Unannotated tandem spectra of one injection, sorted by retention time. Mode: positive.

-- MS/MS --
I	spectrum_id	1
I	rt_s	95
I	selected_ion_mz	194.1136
Ion m/z	Height
92.8999	0.055
107.0504	0.213
109.9251	0.059
112.9174	0.064
114.0130	0.068
133.0615	0.055
134.0601	0.095
135.0432	1.000
136.0443	0.073
150.0615	0.066
160.9117	0.107
164.9960	0.092
186.9387	0.085

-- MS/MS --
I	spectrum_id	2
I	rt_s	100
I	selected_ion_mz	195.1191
Ion m/z	Height
84.9604	0.124
95.0506	0.124
98.0566	0.105
107.0482	0.444
114.9957	0.056
115.0194	0.112
121.0819	0.103
130.9276	0.105
132.8880	0.115
135.0440	1.000
147.1140	0.079
150.0522	0.105
159.9787	0.133
165.8991	0.068
169.1362	0.096
170.9078	0.093
172.9521	0.079
178.9162	0.122
188.9272	0.103

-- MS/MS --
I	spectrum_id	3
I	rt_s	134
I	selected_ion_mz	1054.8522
Ion m/z	Height
85.0279	0.055
145.0497	0.085
163.0560	0.119
233.1197	0.089
325.1129	1.000
326.1183	0.087
328.1334	0.053
329.2248	0.042
344.0872	0.043
412.1041	0.039
451.1355	0.052
487.1679	0.208
488.1656	0.043
644.0215	0.047
649.2140	0.045
650.2137	0.052
652.8810	0.048
811.2754	0.071
822.6536	0.045
853.5389	0.052
862.9305	0.061
936.0070	0.089
959.6660	0.055
974.3537	0.053
994.3715	0.077
1015.3595	0.084
1052.6678	0.045
1054.8530	0.079

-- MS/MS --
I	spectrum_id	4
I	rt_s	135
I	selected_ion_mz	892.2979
Ion m/z	Height
82.9450	0.135
85.0294	0.293
112.0499	0.066
127.0400	0.123
145.0476	0.162
158.9644	0.086
163.0609	0.332
216.0896	0.079
289.1036	0.109
324.3800	0.042
325.1118	1.000
326.1265	0.099
329.3781	0.039
410.1612	0.044
469.1451	0.061
487.1691	0.072
622.0350	0.071
649.2084	0.155
740.7090	0.067
759.5789	0.072
766.8029	0.091
804.7329	0.034

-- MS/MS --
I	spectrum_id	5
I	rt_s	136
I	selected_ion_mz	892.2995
Ion m/z	Height
86.0349	0.049
127.0362	0.052
145.0517	0.329
147.0576	0.089
152.0533	0.059
163.0620	0.752
181.0640	0.071
289.0910	0.096
293.2012	0.071
307.1032	0.051
320.0741	0.078
325.1129	1.000
326.1147	0.199
327.1268	0.092
423.2302	0.073
472.9303	0.044
487.1678	0.108
488.1651	0.061
491.2846	0.068
523.1817	0.070
555.8793	0.045
608.4852	0.082
731.7731	0.071
738.2849	0.057
783.7805	0.071
798.5447	0.071
808.9899	0.096
812.2776	0.045

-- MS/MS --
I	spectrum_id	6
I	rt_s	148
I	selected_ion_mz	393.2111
Ion m/z	Height
84.0787	0.490
115.9586	0.412
173.9636	1.000
178.9344	0.382
199.9024	0.333
207.0998	0.432
213.9021	0.333
222.8983	0.353
239.0355	0.255
251.0120	0.510
257.0029	0.539
307.0042	0.314
308.8336	0.294
315.8784	0.265
322.8986	0.422
328.9445	0.324
331.9076	0.314
338.9237	0.382
342.0723	0.314
388.8037	0.343
389.0411	0.314
390.9503	0.422
391.1811	0.481

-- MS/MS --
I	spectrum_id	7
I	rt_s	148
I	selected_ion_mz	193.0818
Ion m/z	Height
105.0692	0.084
107.0491	0.370
109.9259	0.119
123.0906	0.051
127.9313	0.102
131.0117	0.086
131.1360	0.060
132.0053	0.112
132.9683	0.079
135.0445	1.000
150.9332	0.077
152.9124	0.067
156.9662	0.105
160.0267	0.079
170.9714	0.123
172.9745	0.072
174.8806	0.079
184.9411	0.058
191.1607	0.102

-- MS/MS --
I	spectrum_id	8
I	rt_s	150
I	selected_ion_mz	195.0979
Ion m/z	Height
84.9595	0.051
88.9660	0.058
92.8945	0.094
107.0481	0.208
108.0481	0.069
110.0813	0.095
124.1151	0.088
131.9147	0.065
134.8913	0.064
135.0113	0.078
135.0435	1.000
136.0999	0.092
137.0528	0.037
138.0758	0.058
150.1063	0.088
152.9537	0.170
155.9769	0.072
166.0302	0.074
168.9792	0.062
169.0527	0.090
178.8928	0.099
192.8849	0.071

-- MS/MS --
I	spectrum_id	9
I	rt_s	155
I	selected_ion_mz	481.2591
Ion m/z	Height
80.9544	0.092
88.0756	0.073
90.9737	0.075
168.9042	0.102
180.0307	0.081
192.0380	0.104
195.9639	0.049
220.9058	0.057
222.8968	0.075
242.8868	0.114
307.2669	0.092
308.8863	0.122
318.1192	0.055
324.0096	0.065
325.9140	0.086
331.8504	0.047
332.0218	0.088
337.3988	0.075
350.7130	0.132
356.1909	0.063
372.8749	0.083
399.4016	0.073
424.9246	0.067
481.2628	1.000

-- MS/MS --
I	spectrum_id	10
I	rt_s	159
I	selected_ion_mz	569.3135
Ion m/z	Height
114.0549	0.080
170.9928	0.060
188.1055	0.077
190.0751	0.054
198.1391	0.051
248.9443	0.048
281.1411	0.102
316.0871	0.052
328.8665	0.065
334.9019	0.065
336.9247	0.052
339.2158	0.056
353.1497	0.048
373.2210	0.063
394.4282	0.065
407.8494	0.046
416.2612	0.068
416.9468	0.056
427.8199	0.122
429.0451	0.066
434.7880	0.085
436.7358	0.065
452.9276	0.097
456.8998	0.048
460.9513	0.069
467.1721	0.077
474.2788	0.068
569.3172	1.000

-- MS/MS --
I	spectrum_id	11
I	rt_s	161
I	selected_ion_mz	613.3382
Ion m/z	Height
86.0927	0.101
110.0686	0.092
174.0547	0.067
187.1091	0.086
195.1681	0.110
205.0121	0.103
215.9801	0.071
239.1718	0.082
299.0118	0.065
314.0680	0.069
322.9290	0.052
364.9764	0.060
378.2457	0.082
404.7282	0.090
406.8603	0.056
431.9048	0.067
441.0475	0.084
451.1230	0.043
453.8899	0.108
471.0589	0.067
499.6794	0.060
524.7346	0.101
550.3250	0.080
559.0554	0.080
568.0566	0.073
598.2766	0.086
604.3893	0.071
613.3415	1.000

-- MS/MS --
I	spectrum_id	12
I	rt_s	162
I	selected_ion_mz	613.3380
Ion m/z	Height
84.0838	0.102
102.0531	0.114
179.1142	0.053
197.0277	0.065
199.1103	0.057
276.8812	0.050
289.0028	0.071
321.0894	0.057
323.2054	0.076
336.7839	0.072
367.9593	0.076
380.1282	0.122
390.1677	0.067
391.9871	0.062
404.1745	0.057
412.7960	0.053
423.3170	0.079
431.0611	0.095
435.3541	0.052
437.2522	0.060
477.0193	0.059
481.0937	0.062
490.9320	0.062
534.9085	0.043
572.7446	0.057
608.7692	0.114
611.3915	0.055
613.3378	1.000

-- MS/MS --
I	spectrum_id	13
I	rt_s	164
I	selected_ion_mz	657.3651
Ion m/z	Height
165.0366	0.105
206.9265	0.102
215.0360	0.112
227.1376	0.092
265.9817	0.075
331.0067	0.097
337.0010	0.102
368.9700	0.088
370.8621	0.061
392.2470	0.088
401.0069	0.088
404.9187	0.085
422.2651	0.090
423.8657	0.163
424.7871	0.122
437.9502	0.078
464.9105	0.117
466.7321	0.078
470.7198	0.071
476.8803	0.122
499.1115	0.088
510.7309	0.100
516.7222	0.071
519.3065	0.085
573.2789	0.092
576.8508	0.097
622.0314	0.095
657.3644	1.000

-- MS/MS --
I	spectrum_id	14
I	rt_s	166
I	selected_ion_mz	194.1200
Ion m/z	Height
76.9267	0.061
79.0513	0.057
85.9469	0.057
105.0700	0.131
107.0510	0.167
110.0660	0.099
133.0623	0.057
134.0685	0.049
134.9413	0.052
135.0446	1.000
136.0453	0.195
141.9567	0.047
147.0819	0.042
171.1087	0.058
194.1231	0.061

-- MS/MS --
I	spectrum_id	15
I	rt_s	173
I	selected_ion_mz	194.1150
Ion m/z	Height
107.0496	0.855
108.0544	0.076
109.9276	0.056
115.0095	0.056
117.0571	0.084
118.9223	0.063
126.0414	0.071
133.0706	0.091
135.0432	1.000
136.0465	0.129
136.0747	0.092
137.1609	0.038
150.9138	0.068
150.9345	0.112
152.9628	0.043
154.0756	0.079
164.9957	0.056
168.9209	0.048
171.9910	0.074
186.9332	0.073
189.0393	0.058

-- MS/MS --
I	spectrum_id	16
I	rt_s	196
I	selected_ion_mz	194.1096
Ion m/z	Height
79.0524	0.067
85.9442	0.052
100.9526	0.063
107.0490	0.452
108.0517	0.068
135.0427	1.000
136.0471	0.228
136.9299	0.050
139.0887	0.047
153.9478	0.115
154.0739	0.070
154.9434	0.082
163.9163	0.073
170.9243	0.068
172.9415	0.068

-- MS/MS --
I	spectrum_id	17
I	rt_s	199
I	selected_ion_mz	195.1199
Ion m/z	Height
80.9933	0.040
83.0498	0.049
91.0574	0.047
95.0480	0.049
99.0034	0.045
99.0592	0.077
102.9682	0.046
103.0557	0.064
107.0480	0.373
108.0560	0.046
108.9595	0.041
112.0746	0.059
124.1135	0.049
126.9699	0.051
132.9567	0.040
134.0025	0.078
134.9416	0.041
135.0435	1.000
136.9338	0.050
147.9429	0.061
149.0591	0.046
152.1057	0.033
152.9514	0.033
174.9786	0.042
195.1206	0.049

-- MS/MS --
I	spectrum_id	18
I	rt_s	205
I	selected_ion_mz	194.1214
Ion m/z	Height
107.0476	0.248
107.9435	0.033
124.1124	0.066
135.0436	1.000
136.0446	0.107
150.9371	0.067
160.9141	0.056
167.9455	0.060
168.9259	0.053
182.9227	0.047
188.9261	0.052
194.1192	0.175

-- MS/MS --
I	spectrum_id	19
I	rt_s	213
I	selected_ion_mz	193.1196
Ion m/z	Height
76.9295	0.035
84.0450	0.089
94.9008	0.036
107.0486	0.798
108.0501	0.081
112.0845	0.057
123.1155	0.057
132.9318	0.074
134.0312	0.060
135.0437	1.000
142.0756	0.068
163.0626	0.039
169.0201	0.103
178.9193	0.068
190.8501	0.033

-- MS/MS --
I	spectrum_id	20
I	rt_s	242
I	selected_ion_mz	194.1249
Ion m/z	Height
79.0563	0.045
85.9445	0.044
90.9032	0.137
97.0519	0.066
107.0481	0.263
108.0511	0.057
111.9248	0.051
115.0010	0.057
132.9575	0.052
133.9176	0.042
135.0425	1.000
135.8844	0.052
136.0485	0.110
154.9420	0.045
171.0460	0.058
192.0654	0.055

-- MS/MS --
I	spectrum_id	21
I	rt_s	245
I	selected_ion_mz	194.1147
Ion m/z	Height
88.0144	0.049
99.0032	0.059
107.0502	0.388
114.9834	0.065
118.9206	0.053
118.9431	0.062
124.9885	0.062
135.0438	1.000
136.0464	0.071
157.0628	0.035
194.1168	0.170

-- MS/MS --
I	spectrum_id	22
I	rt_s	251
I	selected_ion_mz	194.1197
Ion m/z	Height
80.9908	0.045
81.0696	0.030
82.9291	0.048
84.0472	0.060
89.0399	0.052
91.0571	0.040
105.0679	0.096
107.0489	0.539
108.0529	0.106
122.0581	0.058
123.0811	0.057
135.0434	1.000
136.0474	0.175
154.0727	0.049
161.0137	0.076
163.1158	0.052
166.9056	0.051
194.1174	0.178

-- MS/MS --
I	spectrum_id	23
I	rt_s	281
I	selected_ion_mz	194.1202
Ion m/z	Height
84.9603	0.094
106.9822	0.050
107.0484	0.648
109.0275	0.058
134.0970	0.075
135.0440	1.000
149.0802	0.080
191.0013	0.048
194.1170	0.207

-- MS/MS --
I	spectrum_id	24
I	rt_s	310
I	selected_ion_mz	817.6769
Ion m/z	Height
80.9476	0.106
101.0686	0.160
102.0540	0.111
129.0925	0.152
184.0721	1.000
185.1605	0.098
203.1339	0.125
212.1076	0.106
226.9445	0.087
238.1625	0.109
310.8040	0.139
336.9345	0.103
368.8352	0.122
376.8548	0.133
482.1180	0.133
519.1184	0.109
559.0052	0.136
587.3955	0.109
610.6752	0.106
623.0351	0.092
626.9946	0.139
638.3705	0.098
685.7625	0.106
687.9955	0.125
692.8180	0.114
712.2438	0.155
766.9148	0.125
796.8376	0.098

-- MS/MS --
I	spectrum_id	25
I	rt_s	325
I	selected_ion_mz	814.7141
Ion m/z	Height
125.0035	0.133
148.0304	0.128
158.9686	0.095
175.0323	0.114
184.0731	1.000
185.0791	0.092
205.0784	0.090
210.9232	0.104
227.1711	0.088
234.9368	0.116
245.0753	0.083
303.0831	0.085
303.1131	0.130
310.9771	0.161
340.9628	0.130
410.8751	0.083
426.7719	0.092
490.2329	0.102
501.2189	0.107
520.2739	0.114
549.2804	0.118
637.7189	0.081
644.0150	0.126
644.7255	0.135
706.9644	0.104
730.9427	0.095
803.3274	0.118
812.1375	0.090

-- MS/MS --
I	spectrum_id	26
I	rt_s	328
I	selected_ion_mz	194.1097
Ion m/z	Height
83.9286	0.059
93.0598	0.080
95.0491	0.086
97.9917	0.082
105.0705	0.073
107.0190	0.063
107.0485	0.923
109.0995	0.066
110.0573	0.058
115.9589	0.058
118.9174	0.084
135.0446	1.000
136.0458	0.131
147.0528	0.082
149.0146	0.098
149.1050	0.052
151.0845	0.077
190.0450	0.049
194.1082	0.094

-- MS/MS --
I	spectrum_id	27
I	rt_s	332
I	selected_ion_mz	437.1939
Ion m/z	Height
89.0437	0.075
90.9770	0.073
103.0520	0.063
110.0697	0.079
212.8863	0.052
254.9990	0.048
256.0289	0.060
264.8735	0.044
268.9338	0.032
271.0016	0.052
298.9106	0.073
303.1182	0.033
325.0704	0.105
347.0038	0.073
356.8967	0.083
378.2476	0.054
410.2910	0.065
417.1879	0.059
433.3275	0.056
437.1899	1.000

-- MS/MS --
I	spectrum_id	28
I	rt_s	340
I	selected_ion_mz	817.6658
Ion m/z	Height
90.9766	0.064
107.9677	0.081
128.9575	0.095
184.0730	1.000
198.8777	0.068
206.8905	0.060
221.0352	0.092
232.1734	0.077
252.8462	0.066
264.2713	0.093
278.9073	0.092
297.0490	0.075
316.9487	0.090
334.8688	0.062
337.1421	0.068
345.2051	0.121
402.1991	0.068
436.2424	0.064
442.9108	0.071
450.8620	0.075
456.8525	0.132
457.8575	0.077
489.8935	0.066
492.9514	0.090
524.1649	0.062
597.8474	0.075
617.7820	0.062
651.0731	0.071

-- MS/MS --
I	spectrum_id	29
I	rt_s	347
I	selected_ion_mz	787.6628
Ion m/z	Height
82.9425	0.084
135.1169	0.102
143.0117	0.095
155.0168	0.123
174.9693	0.098
184.0744	1.000
184.8877	0.112
185.0759	0.093
200.9531	0.079
226.9472	0.079
228.8888	0.081
230.9196	0.081
318.9100	0.088
368.8834	0.091
406.8426	0.081
488.7753	0.114
504.9271	0.123
556.7413	0.093
576.8408	0.098
583.0526	0.086
604.8170	0.105
608.8050	0.081
686.7599	0.144
689.4075	0.081
728.7046	0.105
760.4575	0.086
786.0280	0.098
787.6644	0.146

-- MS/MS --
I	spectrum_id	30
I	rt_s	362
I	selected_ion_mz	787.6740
Ion m/z	Height
122.9830	0.048
128.9511	0.084
158.9638	0.047
164.1007	0.055
184.0734	1.000
185.0767	0.103
200.9471	0.046
226.9505	0.108
231.0248	0.050
269.9585	0.048
302.8236	0.058
305.0037	0.051
322.8795	0.062
367.1990	0.047
373.8821	0.055
378.9181	0.047
402.8470	0.042
412.1794	0.048
416.0936	0.071
427.1299	0.046
431.9248	0.065
443.1660	0.051
458.7822	0.042
516.0811	0.046
517.7899	0.045
576.0493	0.057
637.2994	0.048
709.4438	0.047

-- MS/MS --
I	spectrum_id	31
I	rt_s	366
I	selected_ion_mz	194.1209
Ion m/z	Height
79.0529	0.082
101.9397	0.063
107.0485	0.323
135.0434	1.000
174.0652	0.049

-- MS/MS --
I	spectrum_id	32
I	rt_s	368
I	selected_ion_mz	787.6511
Ion m/z	Height
125.0014	0.080
140.9026	0.045
158.9670	0.048
184.0741	1.000
185.8859	0.048
200.9556	0.159
226.9533	0.088
229.1577	0.049
234.9514	0.044
240.9986	0.043
242.9430	0.047
262.9198	0.053
264.9364	0.034
287.0208	0.046
296.8800	0.040
299.0083	0.038
313.1048	0.038
332.8604	0.033
378.9049	0.043
382.0777	0.041
395.2963	0.034
398.9037	0.042
449.0459	0.033
514.9032	0.035
566.2090	0.048
603.5966	0.035
608.5854	0.112
645.5617	0.048

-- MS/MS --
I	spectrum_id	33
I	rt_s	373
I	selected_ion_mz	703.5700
Ion m/z	Height
83.0606	0.045
86.0972	0.103
115.9636	0.025
120.9437	0.030
128.9538	0.051
140.9704	0.032
184.0728	1.000
184.8917	0.040
185.0730	0.047
199.0723	0.029
200.9503	0.033
226.9525	0.101
286.9969	0.027
294.9382	0.036
318.9639	0.038
324.8692	0.033
336.9327	0.044
362.9192	0.028
373.0034	0.026
381.2276	0.034
425.1109	0.051
459.2387	0.027
486.6650	0.041
505.2322	0.049
510.8725	0.030
518.3180	0.052
592.2490	0.027
650.6457	0.033

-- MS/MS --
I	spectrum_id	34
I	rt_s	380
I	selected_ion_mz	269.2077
Ion m/z	Height
95.0859	1.000
137.0637	0.448
186.2236	0.965
187.2239	0.448
213.1333	0.540

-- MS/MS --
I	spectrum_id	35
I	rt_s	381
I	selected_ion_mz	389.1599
Ion m/z	Height
91.0540	0.125
117.0594	0.035
120.9811	0.042
171.0128	0.055
176.9787	0.046
177.9161	0.039
211.0265	0.183
212.0259	0.054
229.0342	0.568
229.0702	0.107
231.0313	0.035
247.0435	1.000
248.0536	0.140
249.0448	0.091
269.0433	0.092
285.1398	0.078
287.0575	0.409
288.0520	0.094
289.0502	0.034
305.0718	0.137
306.0685	0.040
309.0381	0.045
323.0749	0.345
324.0762	0.087
325.0691	0.089
326.0596	0.042
326.1526	0.037
387.2610	0.040

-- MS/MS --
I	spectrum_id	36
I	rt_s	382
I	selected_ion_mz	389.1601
Ion m/z	Height
91.0535	0.273
166.0536	0.062
167.9898	0.061
211.0238	0.155
224.0715	0.071
229.0366	0.180
231.0351	0.056
247.0464	1.000
248.0387	0.094
269.0360	0.079
270.0575	0.054
273.0198	0.062
287.0529	0.387
288.0591	0.155
289.0313	0.052
289.0585	0.150
305.0690	0.180
323.0808	0.407
332.0857	0.047
342.0775	0.034
344.9582	0.057
346.1927	0.054
387.2760	0.034

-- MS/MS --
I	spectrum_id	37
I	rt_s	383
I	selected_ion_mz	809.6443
Ion m/z	Height
86.0972	0.164
120.0787	0.044
128.9516	0.074
148.0383	0.048
164.9966	0.082
184.0728	1.000
185.0755	0.080
204.0876	0.089
226.9641	0.057
235.1310	0.043
252.8843	0.043
260.2023	0.051
308.9514	0.045
313.2068	0.046
336.9246	0.045
343.2152	0.047
358.8389	0.049
404.9212	0.045
451.8349	0.056
518.3381	0.044
525.3484	0.051
528.3690	0.044
572.8411	0.043
626.5925	0.218
627.5831	0.048
744.7735	0.043
749.5336	0.043
750.5850	0.338

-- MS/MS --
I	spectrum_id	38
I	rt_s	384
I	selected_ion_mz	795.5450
Ion m/z	Height
82.9456	0.097
86.0953	0.067
95.0874	0.133
173.0210	0.105
179.1779	0.067
184.0719	0.505
184.8850	0.067
185.0753	0.142
188.0790	0.062
200.9515	0.082
226.9386	0.088
358.8674	0.062
378.9233	0.065
390.8623	0.067
419.0248	0.075
428.8617	0.067
463.2292	0.075
568.3183	0.064
575.5559	0.062
606.5578	0.090
612.0746	0.064
651.6164	0.062
669.9122	0.093
725.5082	0.064
726.5719	0.064
731.1614	0.108
738.5244	0.077
795.5477	1.000

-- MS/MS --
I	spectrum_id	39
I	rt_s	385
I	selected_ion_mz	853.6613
Ion m/z	Height
90.9775	0.248
99.0630	0.207
200.9523	0.487
204.0919	0.622
255.9753	0.185
264.2648	0.279
288.9151	0.239
300.2843	0.198
366.1335	0.703
369.8631	0.216
385.9190	0.180
398.9345	0.234
425.1690	0.180
448.7995	0.203
513.2075	0.180
518.3118	0.180
618.6033	0.243
630.6182	0.297
632.6130	0.180
650.8662	0.387
715.0595	0.180
715.2730	0.207
718.6957	0.194
724.3029	0.180
744.8032	0.185
794.6024	1.000
795.6127	0.622
850.7050	0.230

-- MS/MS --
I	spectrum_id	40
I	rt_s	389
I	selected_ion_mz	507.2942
Ion m/z	Height
104.1066	0.057
105.1086	0.040
121.1055	0.047
128.9634	0.046
184.0731	0.031
184.8874	0.057
199.9605	0.058
257.1944	0.069
259.1150	0.069
309.1966	0.038
311.0976	0.035
315.1796	0.054
409.1404	0.026
433.2493	0.046
447.0137	0.058
479.2845	0.048
505.3405	0.028
507.2904	1.000

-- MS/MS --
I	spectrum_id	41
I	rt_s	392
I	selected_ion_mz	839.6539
Ion m/z	Height
86.0965	0.178
135.1292	0.056
146.9827	0.098
184.0728	0.710
185.0777	0.085
204.0850	0.088
226.9493	0.310
264.2703	0.078
289.2525	0.072
321.0172	0.054
362.9388	0.071
392.4002	0.061
430.9136	0.102
522.9716	0.056
577.3992	0.054
579.5272	0.174
654.6066	0.228
655.6218	0.096
656.5939	0.958
657.6013	0.378
777.5536	0.073
778.6191	0.125
779.6137	0.125
780.5874	1.000
781.5912	0.516
782.5980	0.185
837.6777	0.122
839.6625	0.495

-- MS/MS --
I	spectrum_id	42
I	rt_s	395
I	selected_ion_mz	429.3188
Ion m/z	Height
90.9769	0.169
158.9619	0.075
182.8933	0.020
184.8889	0.037
226.9492	0.041
258.1901	0.013
260.0794	0.016
324.3265	0.013
346.1430	0.016
427.3105	0.049
429.3189	1.000

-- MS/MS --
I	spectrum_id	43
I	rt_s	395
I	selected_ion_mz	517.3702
Ion m/z	Height
80.9456	0.046
129.1416	0.033
175.0277	0.022
179.9214	0.033
184.0749	0.066
184.9740	0.026
296.1465	0.035
297.2406	0.054
312.8309	0.052
317.2035	0.035
364.7730	0.032
378.2252	0.037
391.2204	0.027
406.7575	0.052
460.3294	0.032
477.0185	0.033
491.7393	0.054
514.1302	0.019
515.3644	0.045
517.3692	1.000

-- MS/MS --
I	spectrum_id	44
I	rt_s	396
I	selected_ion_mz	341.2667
Ion m/z	Height
81.0695	0.075
82.0671	0.100
95.0816	0.059
107.0888	0.112
115.0521	0.061
135.0023	0.078
136.1227	0.051
142.1215	0.084
148.0811	0.069
184.0716	0.237
185.0735	0.065
264.2682	0.120
267.1338	0.071
339.3465	0.041
341.2661	1.000

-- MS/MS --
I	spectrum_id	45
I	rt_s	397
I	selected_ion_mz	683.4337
Ion m/z	Height
90.9768	0.053
104.1078	0.062
117.9515	0.087
138.0525	0.060
140.1469	0.072
154.1679	0.067
264.2595	0.055
278.2059	0.072
283.2801	0.055
330.8555	0.072
337.9270	0.070
338.8759	0.065
343.1286	0.053
355.2567	0.053
386.8527	0.052
408.9947	0.052
481.2181	0.062
487.2684	0.142
506.3627	0.083
546.3496	0.063
561.3383	0.057
614.3499	0.068
617.0227	0.067
623.2715	0.068
660.8463	0.057
662.6516	0.053
680.4736	0.073
683.4357	1.000

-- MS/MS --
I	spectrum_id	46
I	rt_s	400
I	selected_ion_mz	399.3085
Ion m/z	Height
98.9836	0.033
124.9976	0.041
144.9873	0.042
163.0759	0.050
184.0713	0.171
184.8863	0.082
185.0771	0.039
199.1682	0.032
264.2710	0.073
283.2649	0.038
298.9820	0.021
328.2447	0.038
329.1672	0.019
341.3697	0.029
360.2137	0.029
397.2552	0.026
397.2901	0.146
397.7490	0.042
399.3089	1.000

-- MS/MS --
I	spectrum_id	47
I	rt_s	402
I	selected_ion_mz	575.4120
Ion m/z	Height
128.9517	0.011
147.1689	0.015
156.0281	0.012
202.8964	0.015
203.0900	0.008
238.1329	0.016
242.8464	0.008
286.8411	0.007
300.2897	0.011
346.7892	0.009
366.2557	0.011
392.9957	0.014
422.1720	0.016
458.4844	0.016
462.4253	0.010
513.2844	0.009
514.3066	0.008
536.5912	0.012
571.8625	0.010
572.6550	0.012
572.9930	0.009
573.3015	0.010
573.4004	0.025
575.4128	1.000

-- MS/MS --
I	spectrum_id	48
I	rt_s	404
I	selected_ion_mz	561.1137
Ion m/z	Height
80.9498	0.634
129.0731	0.577
139.1438	0.704
158.9648	0.915
175.0264	0.507
177.0152	0.549
271.1654	0.479
289.1045	0.437
305.2155	0.606
333.2316	0.310
342.2886	0.521
350.7944	0.352
359.2477	0.282
384.3356	0.549
469.0014	0.366
482.2613	0.465
498.3207	0.690
558.3232	0.310
559.3479	0.394
559.3892	0.423
559.5197	1.000

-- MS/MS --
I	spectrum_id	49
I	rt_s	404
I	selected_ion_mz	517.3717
Ion m/z	Height
101.0643	0.074
106.9656	0.086
128.9301	0.045
135.0123	0.063
174.9528	0.059
223.0031	0.065
224.8809	0.068
225.0408	0.117
243.0536	0.124
256.2697	0.117
257.2645	0.104
264.2676	0.144
281.0508	0.097
283.2682	0.081
284.2623	0.083
285.2598	0.090
300.0598	0.092
320.8245	0.077
345.1567	0.068
347.1491	0.122
363.3051	0.083
438.2125	0.074
476.3768	0.086
485.3594	0.079
514.5005	0.113
515.3879	0.169
517.3716	1.000

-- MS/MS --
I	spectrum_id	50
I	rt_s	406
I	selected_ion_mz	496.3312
Ion m/z	Height
90.9765	0.120
119.0850	0.078
147.0057	0.085
153.1421	0.099
158.9657	0.609
217.1024	0.074
226.9511	1.000
231.0650	0.099
244.8387	0.058
311.2896	0.052
319.8435	0.072
329.2136	0.068
335.1299	0.120
346.7809	0.045
348.0934	0.060
360.2857	0.078
361.0287	0.058
366.6663	0.074
397.3092	0.083
399.1290	0.066
407.1884	0.045
407.2384	0.066
439.8010	0.091
460.0271	0.066
462.2576	0.054
493.2361	0.062
493.3051	0.070
494.3026	0.058

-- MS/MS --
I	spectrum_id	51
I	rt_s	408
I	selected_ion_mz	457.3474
Ion m/z	Height
90.9763	0.055
159.0391	0.071
184.8876	0.268
224.9340	0.066
252.8735	0.037
318.8699	0.036
321.1404	0.040
369.2394	0.046
398.2824	0.061
403.8370	0.054
418.3617	0.045
440.4109	0.048
441.3143	0.041
455.3481	0.037
457.3486	1.000

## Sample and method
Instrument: maXis
Method: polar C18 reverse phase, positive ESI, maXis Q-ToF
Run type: blank
Project: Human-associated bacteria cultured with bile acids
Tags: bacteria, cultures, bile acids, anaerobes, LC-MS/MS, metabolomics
